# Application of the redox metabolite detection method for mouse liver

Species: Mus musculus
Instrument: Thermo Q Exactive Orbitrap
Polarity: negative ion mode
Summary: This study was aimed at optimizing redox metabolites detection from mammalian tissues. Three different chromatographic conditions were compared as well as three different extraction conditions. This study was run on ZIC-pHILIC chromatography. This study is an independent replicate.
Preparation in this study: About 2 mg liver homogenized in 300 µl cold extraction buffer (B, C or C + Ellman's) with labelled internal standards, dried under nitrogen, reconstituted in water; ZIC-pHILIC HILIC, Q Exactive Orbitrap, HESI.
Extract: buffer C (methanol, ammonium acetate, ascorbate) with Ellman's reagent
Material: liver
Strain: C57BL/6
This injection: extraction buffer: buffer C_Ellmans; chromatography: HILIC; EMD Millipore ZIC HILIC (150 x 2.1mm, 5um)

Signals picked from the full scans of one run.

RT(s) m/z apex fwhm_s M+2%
1110 124.007 1.3e5 6 -
1110 286.060 1.2e5 3 -
1110 458.903 1.2e5 3 -
1110 152.989 1.2e5 5 -
1110 275.013 1.1e5 3 -
1110 195.051 1.0e5 6 -
1110 416.947 9.5e4 6 -
1110 346.056 8.0e4 4 -
1110 426.938 7.9e4 4 -
1110 260.993 7.6e4 3 -
1110 276.987 5.4e4 4 -
1110 286.920 5.3e4 3 -
1110 350.976 4.2e4 3 -
1111 100.986 2.0e5 74 -
1114 194.952 8.0e4 146 -
1119 135.971 3.0e5 14 -
1120 116.929 4.3e5 21 -
1120 194.906 4.2e5 21 -
1120 195.906 7.1e4 21 -
1120 117.929 5.2e4 18 -
1123 254.919 1.4e5 186 -
1123 140.978 1.3e5 390 -
1123 272.883 6.0e4 11 -
1125 89.024 4.6e5 54 -
1128 395.969 2.3e5 6 10
1128 306.985 1.2e5 6 -
1128 257.982 7.0e4 6 -
1132 376.861 5.2e4 84 -
1138 121.030 2.4e5 11 -
1140 294.912 5.8e4 88 -
1144 306.986 1.4e5 5 12
1144 257.982 9.2e4 5 -
1144 416.947 8.2e4 6 -
1144 364.991 6.4e4 5 -
1146 244.906 4.9e4 50 -
1147 316.894 5.6e4 45 -
1149 328.879 1.1e5 46 -
1149 355.879 3.8e4 11 -
1150 176.028 1.1e5 6 -
1150 124.007 6.3e4 21 -
